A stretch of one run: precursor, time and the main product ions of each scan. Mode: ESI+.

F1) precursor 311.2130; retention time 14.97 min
mz <- c(57.0350, 72.9991, 83.0210, 91.0301, 95.0861, 199.1190, 221.0461, 225.0580, 239.0220, 255.1561)
intensity <- c(15.6, 17.1, 16.4, 20.5, 17.0, 29.0, 73.8, 35.1, 93.6, 100.0)

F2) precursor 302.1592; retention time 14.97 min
mz <- c(54.9380, 80.8680, 95.1250, 99.0451, 102.0790, 123.0920, 202.1121, 213.1180, 240.2531, 284.2490)
intensity <- c(9.7, 8.6, 11.8, 100.0, 34.5, 22.5, 14.4, 18.3, 15.5, 9.3)

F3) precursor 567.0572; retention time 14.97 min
mz <- c(87.0810, 104.1441, 105.1141, 146.9431, 362.3550, 384.2620, 464.2110, 507.3340, 508.3110)
intensity <- c(1.5, 48.6, 11.9, 5.9, 1.2, 2.5, 1.0, 13.1, 100.0)

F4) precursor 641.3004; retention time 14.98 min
mz <- c(242.9400, 281.1470, 299.0630, 355.1411, 379.0221, 435.1410, 511.2250, 529.2341, 567.3041, 585.3060)
intensity <- c(20.7, 15.4, 41.6, 15.8, 35.8, 12.2, 30.3, 73.5, 16.2, 100.0)

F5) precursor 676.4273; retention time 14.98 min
mz <- c(110.9690, 129.0470, 183.1000, 201.1210, 255.0070, 273.0060, 313.2800, 401.3051, 513.3550, 529.3060)
intensity <- c(14.1, 13.5, 3.9, 80.8, 4.4, 6.5, 89.5, 100.0, 23.8, 7.8)

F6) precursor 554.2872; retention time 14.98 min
mz <- c(71.0580, 78.9800, 86.9780, 93.0170, 109.1060, 119.0800, 121.0201, 131.0020, 133.1020, 414.3250)
intensity <- c(4.0, 8.7, 6.2, 4.8, 4.4, 39.1, 5.3, 3.9, 12.2, 100.0)

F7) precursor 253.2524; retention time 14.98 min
mz <- c(69.0601, 81.0150, 83.0510, 95.0760, 97.0800, 99.0620, 109.1301, 123.1590, 137.0270, 197.0891)
intensity <- c(58.4, 66.9, 35.0, 100.0, 34.0, 33.8, 70.7, 42.9, 37.6, 59.6)

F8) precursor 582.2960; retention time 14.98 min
mz <- c(60.9181, 61.9450, 62.9410, 86.0451, 104.0571, 105.0550, 343.2430, 382.3411, 523.2321, 565.0211)
intensity <- c(7.1, 16.9, 2.0, 8.7, 100.0, 16.2, 2.4, 5.0, 35.3, 11.2)

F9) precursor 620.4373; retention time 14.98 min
mz <- c(87.0310, 89.1001, 119.0670, 121.1640, 131.0340, 133.0350, 174.9820, 176.9541, 184.1110, 315.1530)
intensity <- c(81.3, 79.4, 68.6, 31.2, 95.7, 100.0, 39.8, 33.3, 98.6, 30.6)

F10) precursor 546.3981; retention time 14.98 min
mz <- c(105.1210, 119.0520, 120.1130, 133.0070, 183.9921, 185.0920, 186.0840, 313.2610, 487.2210, 505.2450)
intensity <- c(9.6, 84.6, 37.7, 15.6, 15.5, 10.1, 13.1, 11.0, 22.9, 100.0)

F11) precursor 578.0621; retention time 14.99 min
mz <- c(59.0010, 74.0101, 100.0400, 104.0750, 115.0330, 119.0350, 489.9531, 490.4530, 518.2930, 533.9120)
intensity <- c(55.7, 44.7, 58.3, 28.6, 20.1, 33.2, 100.0, 20.7, 26.6, 78.3)

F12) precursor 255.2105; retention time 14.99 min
mz <- c(56.9061, 69.0180, 81.0580, 82.9660, 95.0590, 157.1040, 171.0730, 195.0311, 199.1090, 213.2321)
intensity <- c(34.4, 22.1, 17.7, 16.5, 24.4, 23.5, 17.2, 17.5, 100.0, 16.9)

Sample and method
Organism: Homo sapiens
Instrument: Orbitrap Eclipse
Study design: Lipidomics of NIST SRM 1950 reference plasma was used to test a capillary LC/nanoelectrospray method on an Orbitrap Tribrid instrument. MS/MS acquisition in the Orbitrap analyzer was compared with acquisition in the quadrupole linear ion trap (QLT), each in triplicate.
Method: MS/MS in quadrupole linear ion trap
Material: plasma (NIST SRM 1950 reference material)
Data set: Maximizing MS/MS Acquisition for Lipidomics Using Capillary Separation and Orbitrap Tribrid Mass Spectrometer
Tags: lipidomics, nanoLC, tribrid instrument
